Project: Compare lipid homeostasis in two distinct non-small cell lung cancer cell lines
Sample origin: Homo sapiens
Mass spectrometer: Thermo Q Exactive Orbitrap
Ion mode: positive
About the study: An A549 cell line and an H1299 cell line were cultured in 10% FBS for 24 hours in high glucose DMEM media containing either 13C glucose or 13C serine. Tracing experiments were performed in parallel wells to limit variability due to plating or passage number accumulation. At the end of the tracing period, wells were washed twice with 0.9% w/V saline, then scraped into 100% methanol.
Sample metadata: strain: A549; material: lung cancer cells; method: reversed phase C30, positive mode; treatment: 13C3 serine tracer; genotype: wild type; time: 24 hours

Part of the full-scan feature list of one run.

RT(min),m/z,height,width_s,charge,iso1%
21.79,789.7229,1.7e5,53,-,-
21.79,860.6878,1.6e5,8,-,-
21.79,1015.9511,1.5e5,9,-,-
21.81,798.7805,4.1e5,5,1,60
21.81,764.6776,2.9e5,60,-,-
21.81,531.4076,1.9e5,12,-,-
21.81,418.2584,1.8e5,18,-,-
21.81,788.7226,1.8e5,35,-,-
21.81,696.6474,1.5e5,9,-,-
21.84,757.6978,1.9e5,8,-,-
21.84,389.3816,1.6e5,24,-,-
21.84,773.6914,1.6e5,28,-,-
21.87,646.6314,2.0e5,14,-,-
21.88,1222.1064,4.1e5,7,1,106
21.88,636.6653,1.9e5,4,-,-
21.89,789.6128,2.1e5,17,-,-
21.89,1044.9553,1.6e5,15,-,-
21.91,1573.4307,3.1e5,3,1,140
21.91,724.7286,2.3e5,25,-,-
21.92,1594.4498,3.9e5,4,1,50
21.92,797.6875,1.9e5,16,-,-
21.92,694.4957,1.8e5,53,-,-
21.92,674.5919,1.8e5,9,-,-
21.92,1529.4223,1.7e5,4,-,-
21.92,729.7111,1.7e5,3,-,-
21.92,796.7111,1.7e5,12,-,-
21.94,680.6826,4.8e5,7,-,-
21.94,679.6765,2.6e5,7,-,-
21.94,954.8953,1.9e5,13,-,-
21.94,661.6670,1.6e5,6,-,-
21.95,678.6754,2.8e5,4,-,-
21.95,911.8530,2.6e5,38,-,-
21.95,1015.9190,2.2e5,35,-,-
21.97,949.8696,3.4e5,15,-,-
21.97,982.9258,1.9e5,9,-,-
21.99,994.9271,4.7e5,10,-,-
22.02,1310.2081,2.2e5,7,-,-
22.02,551.2404,2.0e5,15,-,-
22.02,781.6921,1.7e5,9,-,-
22.02,356.2790,1.5e5,40,-,-
